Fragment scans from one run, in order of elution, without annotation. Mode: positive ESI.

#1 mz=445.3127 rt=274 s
strong (>30%): 121.063 157.098 163.113 173.097 227.143 265.161 283.170 331.227 409.274 427.284 428.287
medium (5-30%): 109.064 125.096 145.100 159.118 165.126 181.122 185.134 199.148 301.176 311.200 391.262

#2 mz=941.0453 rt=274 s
strong (>30%): 187.107
medium (5-30%): 84.080 104.107 129.101 136.075 188.110 204.086 209.090 210.093 214.120 215.139 298.140 300.158 422.169 463.215 499.279 591.367 607.262 720.347 909.534
weak (<5%): 152.147 239.102

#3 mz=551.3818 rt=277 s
strong (>30%): 136.112 180.102 259.183
medium (5-30%): 134.097 181.107 260.186 301.190 426.276
weak (<5%): 300.185 427.279

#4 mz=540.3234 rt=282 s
strong (>30%): 184.073
medium (5-30%): 104.106 124.997 481.236 482.240
weak (<5%): 146.984 201.162 258.103 322.316 335.260 385.328 524.306

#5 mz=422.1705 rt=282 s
strong (>30%): 270.140
medium (5-30%): 242.108 256.123 271.141 284.156 342.161 344.175
weak (<5%): 201.084 243.117 282.137 285.154 328.151 343.165

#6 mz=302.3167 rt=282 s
strong (>30%): 258.271 284.294
medium (5-30%): 88.077 103.089 125.063 137.040 184.868

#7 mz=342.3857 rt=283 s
strong (>30%): 184.203 202.215 240.234
medium (5-30%): 99.046 105.066 149.008 158.071 186.226 294.270

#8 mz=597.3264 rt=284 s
strong (>30%): 337.273
medium (5-30%): 98.983 107.085 110.105 147.118 155.012 173.022 177.165 256.001 261.039 262.035 338.282
weak (<5%): 109.097 121.100 161.129 175.148 189.168 221.138 240.101 263.230 301.252 335.079

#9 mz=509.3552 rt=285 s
strong (>30%): 184.073
medium (5-30%): 104.104 125.001
weak (<5%): 165.095 185.079 258.107 339.221

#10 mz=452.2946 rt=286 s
strong (>30%): 311.259
medium (5-30%): 109.102 121.102 132.012 137.060 177.092 219.210 280.262 281.268 312.263 357.277
weak (<5%): 133.008 133.103 145.100 149.131 163.082 173.019 184.077

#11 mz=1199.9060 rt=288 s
strong (>30%): 415.282
medium (5-30%): 416.285 433.293 807.573 808.575
weak (<5%): 417.288 434.296

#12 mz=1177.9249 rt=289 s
strong (>30%): 357.279
medium (5-30%): 339.268 358.283 375.289 785.591
weak (<5%): 359.286 376.293 786.592

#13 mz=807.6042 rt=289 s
strong (>30%): 415.282
medium (5-30%): 416.285 433.293
weak (<5%): 357.279 413.265 417.288 434.294

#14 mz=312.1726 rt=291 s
strong (>30%): 141.069 169.065 197.060 227.070
medium (5-30%): 131.049 138.090 142.073 170.068 199.075 228.073
weak (<5%): 103.053 112.074 159.043 161.055 164.105 198.061

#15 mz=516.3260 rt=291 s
strong (>30%): 184.073 457.232
medium (5-30%): 104.107 146.982 311.257 458.234
weak (<5%): 312.259 429.234 447.235 459.246 476.314

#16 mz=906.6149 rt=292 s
strong (>30%): 104.105 457.232 516.308
medium (5-30%): 299.262 435.191 457.332 458.234 462.262 463.253 464.257 517.309 869.497
weak (<5%): 85.028 129.098 159.093 419.223 447.237 459.245 478.224 494.330 513.345 868.507

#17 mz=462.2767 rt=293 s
strong (>30%): 299.255 419.214
medium (5-30%): 109.099 123.119 149.095 151.082 176.988 195.006 209.086 216.190 300.258 339.258 377.261 401.210 420.224 421.231 445.325 446.332 459.338

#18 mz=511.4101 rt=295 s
strong (>30%): 137.107
medium (5-30%): 109.096 120.082 138.109 160.121 162.109 165.090 171.117 184.085 189.162 199.152 211.152 227.170 229.160 239.176 321.257 339.272 457.308 457.356 475.368 476.377 493.389

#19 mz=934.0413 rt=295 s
strong (>30%): 187.108
medium (5-30%): 129.100 183.150 184.071 188.105 209.092 211.144 231.100 274.083 298.143 299.143 299.261 371.142 387.204 481.275 484.231 494.324 499.285 501.363 511.289 597.287 598.333

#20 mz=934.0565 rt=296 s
strong (>30%): 187.108 274.084 371.140 484.221 485.225 597.309
medium (5-30%): 129.101 143.119 171.113 209.094 242.148 260.157 313.191 343.149 356.227 359.232 372.139 456.223 500.283 598.307 737.355 826.423

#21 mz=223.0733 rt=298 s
strong (>30%): 191.002 207.032 208.034 209.012
medium (5-30%): 132.959 203.058 209.040 214.979

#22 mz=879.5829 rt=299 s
strong (>30%): 299.259 440.279
medium (5-30%): 155.008 198.055 216.067 268.264 300.259 379.227 422.268 423.271 441.278
weak (<5%): 380.227

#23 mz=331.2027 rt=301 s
strong (>30%): 215.107 267.174 285.186
medium (5-30%): 149.059 169.102 173.058 183.079 187.075 189.090 191.107 197.094 197.130 198.098 203.105 205.116 211.110 216.109 217.118 225.127 226.133 229.123 243.136

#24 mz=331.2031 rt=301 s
strong (>30%): 215.107 225.127 267.174 285.185
medium (5-30%): 149.059 169.101 173.060 183.080 187.076 191.105 197.095 197.130 200.084 205.123 216.109 217.122 229.121 242.132 243.140 244.142 268.176 286.187

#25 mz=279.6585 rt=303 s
strong (>30%): 124.999 184.074 190.962 216.979
medium (5-30%): 86.097 104.108 112.990 135.922 136.932 146.995 149.014 154.939 162.946 165.008 172.953 180.957 181.026 185.078 198.971 240.099 241.100 257.107

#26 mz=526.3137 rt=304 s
strong (>30%): 184.072 185.076 186.079 385.275
medium (5-30%): 79.051 86.095 93.067 95.081 109.100 119.087 121.096 125.000 131.084 143.081 145.097 146.981 187.082 354.285 386.280 446.242 473.213 518.235

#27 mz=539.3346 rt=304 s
strong (>30%): 146.982 337.274 483.249
medium (5-30%): 86.095 104.105 121.102 123.116 164.990 181.027 184.072 240.098 337.209 338.279 359.252 473.193
weak (<5%): 95.083 109.101 137.133 175.148 241.103 263.237 355.221

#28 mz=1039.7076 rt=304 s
strong (>30%): 184.073 520.341
medium (5-30%): 104.108 185.077 521.342 542.321
weak (<5%): 483.245 502.325

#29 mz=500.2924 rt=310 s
strong (>30%): 195.003 337.275 457.234
medium (5-30%): 120.967 176.993 228.977 330.278 338.280 359.255 377.269 439.219 455.186 458.237 459.238 473.202 474.199
weak (<5%): 131.084 185.130 337.202 440.234 459.343 475.213

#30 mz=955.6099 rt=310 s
strong (>30%): 337.274 478.294 479.294
medium (5-30%): 198.047 216.062 263.240 306.272 338.282 339.282 417.242 460.283 461.288
weak (<5%): 155.010 307.281 478.205 480.290

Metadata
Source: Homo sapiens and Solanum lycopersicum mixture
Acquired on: maXis
Preparation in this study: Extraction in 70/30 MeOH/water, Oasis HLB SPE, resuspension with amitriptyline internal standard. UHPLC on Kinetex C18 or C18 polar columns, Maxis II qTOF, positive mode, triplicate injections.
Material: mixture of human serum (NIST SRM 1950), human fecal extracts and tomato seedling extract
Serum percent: 75
Extract: 70/30 methanol/water, SPE Oasis HLB
Data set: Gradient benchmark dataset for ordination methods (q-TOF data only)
